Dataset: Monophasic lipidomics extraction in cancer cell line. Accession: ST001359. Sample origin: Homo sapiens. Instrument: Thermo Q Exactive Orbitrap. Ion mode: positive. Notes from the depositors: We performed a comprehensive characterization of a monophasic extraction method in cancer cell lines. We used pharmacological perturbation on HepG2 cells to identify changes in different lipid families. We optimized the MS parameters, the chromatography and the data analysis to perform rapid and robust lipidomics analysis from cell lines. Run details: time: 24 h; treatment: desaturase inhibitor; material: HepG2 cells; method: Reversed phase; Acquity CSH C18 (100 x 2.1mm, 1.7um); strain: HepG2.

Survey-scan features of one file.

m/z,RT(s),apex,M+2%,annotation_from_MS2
1027.348,33,6.1e6,-,
945.585,34,2.0e7,-,
1107.347,34,1.9e7,-,
926.717,34,1.8e7,-,
939.295,34,1.7e7,-,
1158.712,34,1.6e7,-,
952.018,34,1.6e7,-,
1129.695,34,1.6e7,-,
1129.360,34,1.5e7,-,
989.612,34,1.5e7,-,
958.307,34,1.5e7,-,
958.164,34,1.5e7,-,
945.727,34,1.5e7,-,
920.284,34,1.5e7,-,
977.032,34,1.4e7,-,
983.322,34,1.4e7,-,
1063.155,34,1.4e7,-,
977.176,34,1.4e7,-,
939.582,34,1.4e7,-,
1122.024,34,1.4e7,-,
951.732,34,1.4e7,-,
939.153,34,1.3e7,-,
908.135,34,1.3e7,-,
1159.046,34,1.3e7,-,
882.834,34,1.3e7,-,
964.597,34,1.3e7,-,
952.161,34,1.2e7,-,
1070.495,34,1.2e7,-,
996.045,34,1.2e7,-,
1071.325,34,1.2e7,-,
958.021,34,1.2e7,-,
829.767,34,1.2e7,-,
1136.698,34,1.2e7,-,
983.466,34,1.1e7,-,
1002.190,34,1.1e7,-,
790.993,34,1.1e7,-,
971.029,34,1.1e7,-,
1158.875,34,1.1e7,-,
914.425,34,1.1e7,-,
1008.623,34,1.1e7,-,
824.138,34,1.1e7,-,
802.125,34,1.0e7,-,
1173.554,34,1.0e7,-,
989.468,34,1.0e7,-,
840.897,34,1.0e7,-,
946.015,34,9.9e6,-,
977.319,34,9.8e6,-,
857.284,34,9.7e6,-,
802.000,34,9.6e6,-,
1151.374,34,9.5e6,-,
983.750,34,9.5e6,-,
1114.524,34,9.4e6,-,
1033.637,34,9.4e6,-,
1002.047,34,9.3e6,-,
989.753,34,9.3e6,-,
824.264,34,9.3e6,-,
1130.029,34,9.2e6,-,
964.883,34,9.2e6,-,
1136.532,34,9.1e6,-,
840.523,34,9.0e6,-,
813.132,34,9.0e6,-,
894.983,34,8.9e6,-,
818.510,34,8.7e6,-,
1021.202,34,8.7e6,-,
829.516,34,8.7e6,-,
846.025,34,8.7e6,-,
835.395,34,8.6e6,-,
996.186,34,8.6e6,-,
977.462,34,8.5e6,-,
1002.332,34,8.5e6,-,
1008.480,34,8.5e6,-,
939.726,34,8.5e6,-,
818.635,34,8.5e6,-,
1014.769,34,8.5e6,-,
846.276,34,8.3e6,-,
1173.387,34,8.3e6,-,
1002.477,34,8.2e6,-,
1129.193,34,8.2e6,-,
851.905,34,8.2e6,-,
1159.212,34,8.1e6,-,
1021.058,34,8.1e6,-,
1180.890,34,8.1e6,-,
840.773,34,8.1e6,-,
759.030,34,8.1e6,-,
1008.766,34,8.1e6,-,
933.436,34,8.0e6,-,
945.297,34,7.9e6,-,
1014.912,34,7.8e6,-,
739.463,34,7.7e6,-,
846.151,34,7.3e6,-,
964.164,34,7.3e6,-,
807.755,34,7.2e6,-,
1181.225,34,7.2e6,-,
971.172,34,7.1e6,-,
908.278,34,7.1e6,-,
671.723,34,7.1e6,-,
1143.869,34,7.0e6,-,
868.290,34,7.0e6,-,
851.780,34,6.8e6,-,
658.514,34,6.8e6,-,
1166.049,34,6.8e6,-,
1015.055,34,6.7e6,-,
1040.070,34,6.7e6,-,
996.330,34,6.7e6,-,
818.385,34,6.6e6,-,
763.922,34,6.6e6,-,
873.793,34,6.6e6,-,
957.878,34,6.6e6,-,
1159.380,34,6.6e6,-,
1027.491,34,6.5e6,-,
857.158,34,6.5e6,-,
884.799,34,6.4e6,-,
970.457,34,6.3e6,-,
851.653,34,6.3e6,-,
939.010,34,6.3e6,-,
1020.915,34,6.2e6,-,
879.171,34,6.1e6,-,
862.912,34,6.1e6,-,
868.164,34,6.1e6,-,
1021.344,34,6.1e6,-,
890.177,34,6.1e6,-,
868.414,34,5.9e6,-,
680.428,34,5.9e6,-,
1070.659,35,2.3e7,-,
1063.322,35,2.0e7,-,
1070.993,35,1.9e7,-,
1085.335,35,1.9e7,-,
1048.647,35,1.9e7,-,
1077.998,35,1.9e7,-,
1100.010,35,1.9e7,-,
901.559,35,1.8e7,-,
1041.309,35,1.8e7,-,
1055.984,35,1.8e7,-,
1114.685,35,1.7e7,-,
920.427,35,1.7e7,-,
1011.958,35,1.6e7,-,
951.875,35,1.6e7,-,
926.860,35,1.6e7,-,
1026.634,35,1.6e7,-,
1092.672,35,1.6e7,-,
907.992,35,1.5e7,-,
939.440,35,1.5e7,-,
895.269,35,1.5e7,-,
1004.620,35,1.5e7,-,
933.150,35,1.5e7,-,
914.138,35,1.5e7,-,
933.006,35,1.4e7,-,
914.281,35,1.4e7,-,
1019.296,35,1.4e7,-,
882.691,35,1.4e7,-,
970.886,35,1.4e7,-,
932.863,35,1.4e7,-,
907.849,35,1.4e7,-,
970.743,35,1.3e7,-,
997.282,35,1.3e7,-,
920.714,35,1.3e7,-,
982.607,35,1.3e7,-,
882.548,35,1.3e7,-,
851.530,35,1.3e7,-,
945.441,35,1.3e7,-,
876.545,35,1.3e7,-,
888.837,35,1.2e7,-,
933.293,35,1.2e7,-,
964.453,35,1.2e7,-,
895.413,35,1.2e7,-,
989.945,35,1.2e7,-,
1077.831,35,1.2e7,-,
913.995,35,1.2e7,-,
964.310,35,1.2e7,-,
901.415,35,1.2e7,-,
1019.128,35,1.2e7,-,
889.123,35,1.2e7,-,
901.846,35,1.2e7,-,
888.980,35,1.2e7,-,
927.003,35,1.2e7,-,
876.401,35,1.2e7,-,
1085.168,35,1.2e7,-,
1092.505,35,1.2e7,-,
995.901,35,1.1e7,-,
958.450,35,1.1e7,-,
895.126,35,1.1e7,-,
863.822,35,1.1e7,-,
1055.817,35,1.1e7,-,
926.574,35,1.1e7,-,
1184.528,35,1.1e7,-,
976.889,35,1.1e7,-,
1107.181,35,1.1e7,-,
1175.722,35,1.1e7,-,
870.112,35,1.1e7,-,
1144.036,35,1.1e7,-,
1041.142,35,1.1e7,-,
1026.468,35,1.1e7,-,
970.600,35,1.1e7,-,
901.701,35,1.1e7,-,
907.706,35,1.0e7,-,
1175.521,35,1.0e7,-,
975.436,35,1.0e7,-,
807.503,35,1.0e7,-,
869.969,35,1.0e7,-,
983.608,35,1.0e7,-,
983.179,35,1.0e7,-,
975.270,35,9.9e6,-,
945.872,35,9.9e6,-,
990.279,35,9.6e6,-,
835.145,35,9.5e6,-,
1099.843,35,9.5e6,-,
863.679,35,9.4e6,-,
1175.923,35,9.4e6,-,
895.556,35,9.4e6,-,
813.257,35,9.2e6,-,
876.258,35,9.2e6,-,
829.641,35,9.1e6,-,
835.270,35,9.1e6,-,
1157.911,35,9.0e6,-,
964.740,35,8.9e6,-,
1011.791,35,8.8e6,-,
840.647,35,8.8e6,-,
1173.888,35,8.8e6,-,
960.594,35,8.7e6,-,
926.430,35,8.7e6,-,
851.243,35,8.7e6,-,
807.627,35,8.7e6,-,
796.748,35,8.7e6,-,
863.966,35,8.6e6,-,
846.402,35,8.6e6,-,
989.897,35,8.6e6,-,
636.402,35,8.6e6,-,
876.688,35,8.5e6,-,
889.267,35,8.4e6,-,
1167.117,35,8.4e6,-,
882.978,35,8.4e6,-,
802.250,35,8.3e6,-,
953.424,35,8.3e6,-,
857.675,35,8.3e6,-,
818.760,35,8.3e6,-,
796.622,35,8.1e6,-,
1184.327,35,8.1e6,-,
785.615,35,8.1e6,-,
862.661,35,7.9e6,-,
645.407,35,7.9e6,-,
857.032,35,7.8e6,-,
958.594,35,7.8e6,-,
851.388,35,7.7e6,-,
914.567,35,7.7e6,-,
967.931,35,7.7e6,-,
744.466,35,7.7e6,-,
870.255,35,7.7e6,-,
907.562,35,7.7e6,-,
1014.625,35,7.7e6,-,
913.851,35,7.6e6,-,
710.112,35,7.5e6,-,
640.904,35,7.5e6,-,
632.099,35,7.5e6,-,
953.256,35,7.4e6,-,
932.720,35,7.4e6,-,
844.954,35,7.3e6,-,
734.459,35,7.3e6,-,
995.758,35,7.3e6,-,
785.490,35,7.3e6,-,
1184.728,35,7.3e6,-,
1008.337,35,7.2e6,-,
667.420,35,7.2e6,-,
785.866,35,7.2e6,-,
844.811,35,7.2e6,-,
715.115,35,7.2e6,-,
785.740,35,7.2e6,-,
636.501,35,7.2e6,-,
632.400,35,7.1e6,-,
700.440,35,7.1e6,-,
960.928,35,7.1e6,-,
663.017,35,7.1e6,-,
662.917,35,7.0e6,-,
990.041,35,6.9e6,-,
1121.856,35,6.8e6,-,
1180.725,35,6.8e6,-,
982.442,35,6.8e6,-,
835.019,35,6.8e6,-,
901.989,35,6.7e6,-,
920.857,35,6.7e6,-,
824.013,35,6.7e6,-,
656.414,35,6.6e6,-,
952.304,35,6.5e6,-,
754.249,35,6.5e6,-,
780.112,35,6.5e6,-,
1002.620,35,6.5e6,-,
705.220,35,6.4e6,-,
824.389,35,6.4e6,-,
654.112,35,6.4e6,-,
654.213,35,6.3e6,-,
869.826,35,6.3e6,-,
779.987,35,6.3e6,-,
715.004,35,6.3e6,-,
645.307,35,6.2e6,-,
658.615,35,6.2e6,-,
951.588,35,6.2e6,-,
658.414,35,6.1e6,-,
882.404,35,6.0e6,-,
857.391,35,5.9e6,-,
640.804,35,5.9e6,-,
862.786,35,5.9e6,-,
920.571,36,1.5e7,-,
1048.479,36,1.2e7,-,
1033.805,36,1.1e7,-,
813.007,36,1.1e7,-,
997.116,36,9.9e6,-,
960.761,36,9.4e6,-,
1149.307,36,9.2e6,-,
1166.922,36,8.8e6,-,
796.497,36,8.5e6,-,
1004.454,36,8.0e6,-,
780.237,36,7.9e6,-,
763.477,36,7.7e6,-,
1140.501,36,7.7e6,-,
791.243,36,7.6e6,-,
851.100,36,7.5e6,-,
1140.301,36,7.4e6,-,
946.086,36,7.3e6,-,
774.484,36,7.2e6,-,
829.892,36,7.1e6,-,
1149.106,36,7.1e6,-,
832.519,36,6.3e6,-,
1193.332,36,6.3e6,-,
649.810,36,6.2e6,-,
1140.703,36,6.1e6,-,
1184.126,36,6.0e6,-,
649.910,36,6.0e6,-,
649.711,36,5.9e6,-,
258.110,38,2.1e8,-,
314.780,40,7.0e6,-,
280.093,42,1.1e8,-,C8H20NO6P [M+Na]+
296.067,42,6.4e7,-,
348.080,42,2.1e7,-,
330.074,42,8.9e6,11,
374.038,43,1.4e7,-,
352.056,43,9.1e6,3,
260.027,43,6.5e6,-,
242.926,44,7.6e6,-,
428.069,51,7.1e7,38,
817.175,52,6.2e6,-,
491.234,53,7.5e6,-,
390.113,54,3.0e7,31,
477.218,55,1.0e7,33,
435.215,55,8.1e6,6,
282.279,99,6.5e6,-,C18H36NO+
400.342,112,6.3e6,4,CAR 16:0; C23H45NO4 [M+H]+
497.343,113,3.0e7,-,
496.340,114,1.1e8,-,LPC 16:0; C24H50NO7P [M+H]+
454.293,119,1.2e7,4,LPE 16:0; C21H44NO7P [M+H]+
522.356,120,2.4e7,6,LPC 18:1; C26H52NO7P [M+H]+
480.310,128,1.1e7,5,LPE 18:1; C23H46NO7P [M+H]+
269.100,133,1.1e7,5,
524.372,169,4.0e7,6,LPC 18:0; C26H54NO7P [M+H]+
482.325,177,2.6e7,5,
417.337,237,1.1e7,5,Tigogenin; C27H44O3 [M+H]+
367.336,271,9.6e6,4,
391.284,279,9.4e7,4,
478.389,279,2.5e7,6,
413.266,279,2.0e7,4,
492.405,279,1.1e7,6,
803.543,279,7.9e6,16,
338.342,324,6.6e6,3,
1006.663,331,8.0e6,25,
934.642,347,6.6e6,21,
1169.718,379,9.1e6,25,
838.560,386,6.2e6,15,C46H81NO10P+
675.544,390,1.1e8,10,C37H75N2O6P [M+H]+
778.538,395,1.2e7,-,
728.522,395,6.9e6,10,C40H75NO8P+
678.507,397,2.5e8,10,C36H72NO8P [M+H]+
701.558,400,9.3e7,11,C39H77N2O6P [M+H]+
900.559,400,2.0e7,16,PI 38:6; C47H79O13P [M+NH4]+
905.514,400,8.6e6,15,C47H79NaO13P+
804.553,403,1.1e7,-,C46H78NO8P [M+H]+
926.575,406,8.0e6,18,PI 40:7; C49H81O13P [M+NH4]+
279.159,409,1.5e7,-,C16H23O4+
808.512,409,3.4e7,15,PS 38:6; C44H74NO10P [M+H]+
830.494,409,6.3e6,17,C44H74NO10P [M+Na]+
736.491,410,9.4e6,12,PE 36:6; C41H70NO8P [M+H]+
754.537,410,2.6e7,12,
677.559,414,3.2e7,10,
728.521,414,1.6e7,-,
876.559,415,2.7e7,16,
834.527,415,2.6e7,16,
881.514,415,8.2e6,15,
599.503,415,6.8e6,11,
704.522,415,2.8e8,11,C38H74NO8P [M+H]+
692.523,417,2.6e7,10,
762.506,418,1.5e7,12,C43H73NO8P+
830.568,418,1.1e7,15,
902.575,420,3.1e7,17,PI 38:5; C47H81O13P [M+NH4]+
907.529,420,1.0e7,16,C47H81O13P [M+Na]+
625.519,421,7.9e6,11,
689.559,422,1.8e8,10,
730.538,423,2.5e8,12,C40H77NO8P+
856.584,423,6.2e6,15,PC 42:9; C50H82NO8P [M+H]+
784.512,424,1.8e7,13,PS 36:4; C42H74NO10P [M+H]+
792.553,425,7.3e6,-,
742.537,425,6.3e6,12,
712.491,426,8.5e6,-,
385.346,427,7.8e6,4,
